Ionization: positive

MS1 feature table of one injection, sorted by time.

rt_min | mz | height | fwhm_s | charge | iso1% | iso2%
17.49 | 532.481 | 2.9e1 | 4 | - | - | -
17.49 | 747.559 | 2.4e1 | 4 | - | - | -
17.49 | 500.505 | 1.5e1 | 4 | - | - | -
17.49 | 709.474 | 1.3e1 | 4 | - | - | -
17.50 | 572.499 | 4.1e1 | 6 | - | - | -
17.50 | 313.233 | 3.4e1 | 12 | - | - | -
17.50 | 647.624 | 3.3e1 | 4 | - | - | -
17.50 | 600.544 | 3.1e1 | 4 | - | - | -
17.50 | 640.556 | 2.7e1 | 8 | - | - | -
17.50 | 506.450 | 2.5e1 | 6 | - | - | -
17.50 | 265.964 | 2.4e1 | 4 | - | - | -
17.50 | 712.658 | 2.1e1 | 5 | - | - | -
17.50 | 528.415 | 2.0e1 | 5 | - | - | -
17.50 | 517.443 | 1.8e1 | 4 | - | - | -
17.50 | 481.451 | 1.7e1 | 4 | - | - | -
17.50 | 136.021 | 1.1e1 | 5 | - | - | -
17.50 | 672.625 | 5.2e1 | 8 | - | - | -
17.50 | 664.655 | 5.2e1 | 12 | - | - | -
17.50 | 591.560 | 4.9e1 | 12 | - | - | -
17.50 | 680.707 | 2.9e1 | 5 | - | - | -
17.50 | 555.560 | 2.8e1 | 5 | - | - | -
17.50 | 765.520 | 2.4e1 | 4 | - | - | -
17.50 | 732.706 | 2.0e1 | 4 | - | - | -
17.51 | 593.570 | 4.7e1 | 18 | - | - | -
17.51 | 666.672 | 3.6e1 | 4 | - | - | -
17.51 | 482.451 | 2.5e1 | 6 | - | - | -
17.51 | 410.353 | 2.2e1 | 3 | - | - | -
17.52 | 385.292 | 3.9e1 | 12 | - | - | -
17.52 | 605.582 | 3.9e1 | 4 | - | - | -
17.52 | 549.510 | 3.6e1 | 4 | - | - | -
17.52 | 406.320 | 2.7e1 | 7 | - | - | -
17.52 | 679.696 | 2.4e1 | 4 | - | - | -
17.52 | 495.469 | 1.9e1 | 6 | - | - | -
17.52 | 111.014 | 1.0e1 | 5 | - | - | -
17.53 | 546.494 | 3.7e1 | 7 | - | - | -
17.53 | 522.496 | 3.3e1 | 8 | - | - | -
17.53 | 519.461 | 2.5e1 | 4 | - | - | -
17.53 | 509.464 | 2.4e1 | 4 | - | - | -
17.53 | 756.705 | 2.2e1 | 5 | - | - | -
17.53 | 105.952 | 1.9e1 | 4 | - | - | -
17.53 | 425.384 | 1.6e1 | 3 | - | - | -
17.54 | 574.522 | 5.2e1 | 5 | - | - | -
17.54 | 621.600 | 5.2e1 | 23 | - | - | -
17.54 | 647.611 | 3.7e1 | 4 | - | - | -
17.54 | 508.474 | 3.6e1 | 14 | - | - | -
17.54 | 443.326 | 3.5e1 | 6 | - | - | -
17.54 | 563.527 | 3.4e1 | 3 | - | - | -
17.54 | 763.530 | 2.9e1 | 5 | - | - | -
17.54 | 718.702 | 2.8e1 | 4 | - | - | -
17.54 | 487.365 | 2.8e1 | 4 | - | - | -
17.54 | 527.536 | 1.9e1 | 5 | - | - | -
17.55 | 588.546 | 4.3e1 | 9 | - | - | -
17.55 | 565.537 | 3.8e1 | 10 | - | - | -
17.55 | 614.551 | 3.5e1 | 7 | - | - | -
17.55 | 663.658 | 3.1e1 | 4 | - | - | -
17.55 | 544.473 | 2.3e1 | 4 | - | - | -
17.55 | 507.457 | 2.2e1 | 10 | - | - | -
17.55 | 478.426 | 1.9e1 | 5 | - | - | -
17.55 | 651.669 | 1.8e1 | 3 | - | - | -
17.56 | 560.504 | 3.8e1 | 8 | - | - | -
17.56 | 520.475 | 3.5e1 | 12 | - | - | -
17.56 | 533.470 | 2.9e1 | 5 | - | - | -
17.56 | 402.293 | 1.4e1 | 3 | - | - | -
17.56 | 674.652 | 4.5e1 | 9 | - | - | -
17.56 | 684.623 | 3.5e1 | 4 | - | - | -
17.56 | 539.526 | 2.6e1 | 3 | - | - | -
17.56 | 341.267 | 2.5e1 | 7 | - | - | -
17.56 | 112.088 | 1.9e1 | 5 | - | - | -
17.56 | 465.400 | 1.9e1 | 7 | - | - | -
17.56 | 528.533 | 1.8e1 | 6 | - | - | -
17.56 | 709.493 | 1.8e1 | 6 | - | - | -
17.57 | 619.596 | 3.8e1 | 4 | - | - | -
17.57 | 523.486 | 2.9e1 | 10 | - | - | -
17.57 | 657.598 | 2.7e1 | 8 | - | - | -
17.57 | 647.483 | 1.4e1 | 4 | - | - | -
17.58 | 498.494 | 2.3e1 | 4 | - | - | -
17.58 | 327.243 | 1.8e1 | 11 | - | - | -
17.59 | 102.128 | 3.8e1 | 9 | - | - | -
17.59 | 129.986 | 3.5e1 | 5 | - | - | -
17.59 | 429.315 | 3.1e1 | 13 | - | - | -
17.59 | 413.268 | 3.1e1 | 5 | - | - | -
17.59 | 497.469 | 1.5e1 | 4 | - | - | -
17.60 | 553.542 | 2.7e1 | 6 | - | - | -
17.60 | 553.402 | 1.1e1 | 5 | - | - | -
17.61 | 581.574 | 4.1e1 | 5 | - | - | -
17.61 | 399.298 | 3.0e1 | 4 | - | - | -
17.61 | 469.924 | 2.7e1 | 2 | - | - | -
17.61 | 326.871 | 2.4e1 | 2 | - | - | -
17.61 | 706.699 | 2.2e1 | 5 | - | - | -
17.61 | 537.904 | 1.2e1 | 3 | - | - | -
17.62 | 688.648 | 4.3e1 | 4 | - | - | -
17.62 | 362.922 | 3.2e1 | 6 | - | - | -
17.62 | 750.513 | 3.0e1 | 6 | - | - | -
17.62 | 694.501 | 1.9e1 | 4 | - | - | -
17.62 | 708.711 | 1.8e1 | 4 | - | - | -
17.62 | 724.693 | 1.3e1 | 3 | - | - | -
17.63 | 650.641 | 5.3e1 | 3 | - | - | -
17.63 | 609.607 | 4.6e1 | 6 | - | - | -
17.63 | 401.290 | 3.9e1 | 11 | - | - | -
17.63 | 362.928 | 2.9e1 | 6 | - | - | -
17.63 | 506.469 | 2.5e1 | 4 | - | - | -
17.63 | 569.587 | 2.2e1 | 3 | - | - | -
17.63 | 304.969 | 2.2e1 | 15 | - | - | -
17.63 | 147.985 | 1.4e1 | 6 | - | - | -
17.63 | 457.334 | 1.4e1 | 4 | - | - | -
17.64 | 430.912 | 4.6e1 | 7 | - | - | -
17.64 | 549.500 | 3.8e1 | 3 | - | - | -
17.64 | 680.709 | 3.3e1 | 4 | - | - | -
17.64 | 573.499 | 3.0e1 | 8 | - | - | -
17.64 | 515.421 | 2.1e1 | 9 | - | - | -
17.64 | 708.484 | 1.9e1 | 4 | - | - | -
17.64 | 530.830 | 1.6e1 | 4 | - | - | -
17.64 | 232.009 | 1.5e1 | 5 | - | - | -
17.64 | 673.888 | 1.3e1 | 5 | - | - | -
17.65 | 652.663 | 4.9e1 | 9 | - | - | -
17.65 | 656.604 | 4.3e1 | 5 | - | - | -
17.65 | 522.488 | 3.8e1 | 8 | - | - | -
17.65 | 551.524 | 3.8e1 | 10 | - | - | -
17.65 | 567.560 | 3.6e1 | 14 | - | - | -
17.65 | 661.646 | 3.4e1 | 7 | - | - | -
17.65 | 719.546 | 3.4e1 | 6 | - | - | -
17.65 | 401.938 | 3.0e1 | 5 | - | - | -
17.65 | 716.708 | 2.4e1 | 2 | - | - | -
17.65 | 569.459 | 1.7e1 | 6 | - | - | -
17.65 | 484.480 | 1.6e1 | 6 | - | - | -
17.65 | 446.883 | 1.5e1 | 5 | - | - | -
17.65 | 250.174 | 1.1e1 | 4 | - | - | -
17.66 | 524.501 | 5.2e1 | 3 | - | - | -
17.66 | 589.535 | 3.5e1 | 17 | - | - | -
17.66 | 684.618 | 3.5e1 | 6 | - | - | -
17.66 | 601.528 | 2.9e1 | 9 | - | - | -
17.66 | 521.483 | 2.5e1 | 3 | - | - | -
17.66 | 341.262 | 2.5e1 | 7 | - | - | -
17.66 | 575.418 | 1.6e1 | 3 | - | - | -
17.67 | 664.657 | 5.1e1 | 2 | - | - | -
17.67 | 600.531 | 4.6e1 | 7 | - | - | -
17.67 | 690.681 | 4.0e1 | 7 | - | - | -
17.67 | 445.322 | 3.2e1 | 4 | - | - | -
17.67 | 313.227 | 3.2e1 | 3 | - | - | -
17.67 | 537.507 | 2.6e1 | 4 | - | - | -
17.67 | 559.483 | 2.4e1 | 5 | - | - | -
17.67 | 609.594 | 4.7e1 | 9 | - | - | -
17.67 | 688.669 | 3.2e1 | 9 | 1 | 65 | -
17.67 | 519.452 | 2.9e1 | 4 | - | - | -
17.67 | 597.611 | 2.8e1 | 8 | - | - | -
17.67 | 665.671 | 2.7e1 | 6 | - | - | -
17.67 | 698.656 | 2.1e1 | 4 | - | - | -
17.67 | 691.704 | 2.1e1 | 4 | - | - | -
17.67 | 468.450 | 1.4e1 | 5 | - | - | -
17.68 | 633.591 | 4.4e1 | 4 | - | - | -
17.68 | 546.496 | 4.3e1 | 3 | - | - | -
17.68 | 625.631 | 3.7e1 | 7 | - | - | -
17.68 | 539.524 | 3.3e1 | 4 | - | - | -
17.69 | 642.585 | 4.1e1 | 16 | - | - | -
17.69 | 532.473 | 3.1e1 | 11 | - | - | -
17.69 | 557.462 | 2.7e1 | 6 | - | - | -
17.69 | 492.450 | 1.9e1 | 5 | - | - | -
17.70 | 574.531 | 5.2e1 | 6 | - | - | -
17.70 | 567.554 | 4.4e1 | 4 | - | - | -
17.70 | 547.492 | 3.4e1 | 3 | - | - | -
17.70 | 718.700 | 2.3e1 | 4 | - | - | -
17.70 | 598.505 | 2.0e1 | 5 | - | - | -
17.70 | 583.466 | 1.8e1 | 7 | - | - | -
17.71 | 524.513 | 5.1e1 | 7 | - | - | -
17.71 | 630.579 | 4.9e1 | 7 | - | - | -
17.71 | 619.594 | 4.5e1 | 3 | - | - | -
17.71 | 666.687 | 4.3e1 | 8 | - | - | -
17.71 | 603.563 | 3.6e1 | 6 | - | - | -
17.71 | 495.455 | 1.9e1 | 4 | - | - | -
17.71 | 124.089 | 1.5e1 | 6 | - | - | -
17.71 | 135.004 | 1.5e1 | 10 | - | - | -
17.72 | 605.560 | 5.0e1 | 7 | - | - | -
17.72 | 647.616 | 4.5e1 | 9 | - | - | -
17.72 | 158.966 | 3.7e1 | 4 | - | - | -
17.72 | 665.656 | 3.6e1 | 4 | - | - | -
17.72 | 617.569 | 3.2e1 | 11 | - | - | -
17.72 | 569.571 | 3.2e1 | 9 | - | - | -
17.72 | 661.635 | 3.2e1 | 4 | - | - | -
17.72 | 627.556 | 2.3e1 | 6 | - | - | -
17.72 | 588.540 | 5.3e1 | 11 | - | - | -
17.72 | 528.535 | 2.1e1 | 7 | - | - | -
17.72 | 705.680 | 1.6e1 | 3 | - | - | -
17.73 | 548.502 | 5.3e1 | 11 | - | - | -
17.73 | 563.517 | 4.2e1 | 4 | - | - | -
17.73 | 539.532 | 3.8e1 | 3 | - | - | -
17.73 | 763.527 | 2.7e1 | 7 | - | - | -
17.73 | 507.457 | 2.5e1 | 4 | - | - | -
17.74 | 664.663 | 4.8e1 | 6 | - | - | -
17.74 | 313.236 | 3.5e1 | 5 | - | - | -
17.74 | 682.628 | 3.3e1 | 5 | - | - | -
17.74 | 656.613 | 3.3e1 | 4 | - | - | -
17.74 | 577.543 | 3.1e1 | 4 | - | - | -
17.74 | 533.477 | 3.0e1 | 6 | - | - | -
17.74 | 445.312 | 2.9e1 | 4 | - | - | -
17.74 | 521.461 | 2.9e1 | 5 | - | - | -
17.74 | 556.580 | 2.2e1 | 5 | - | - | -
17.74 | 457.337 | 1.3e1 | 5 | - | - | -
17.75 | 510.490 | 4.5e1 | 7 | - | - | -
17.75 | 591.567 | 4.5e1 | 4 | - | - | -
17.75 | 579.567 | 3.4e1 | 5 | - | - | -
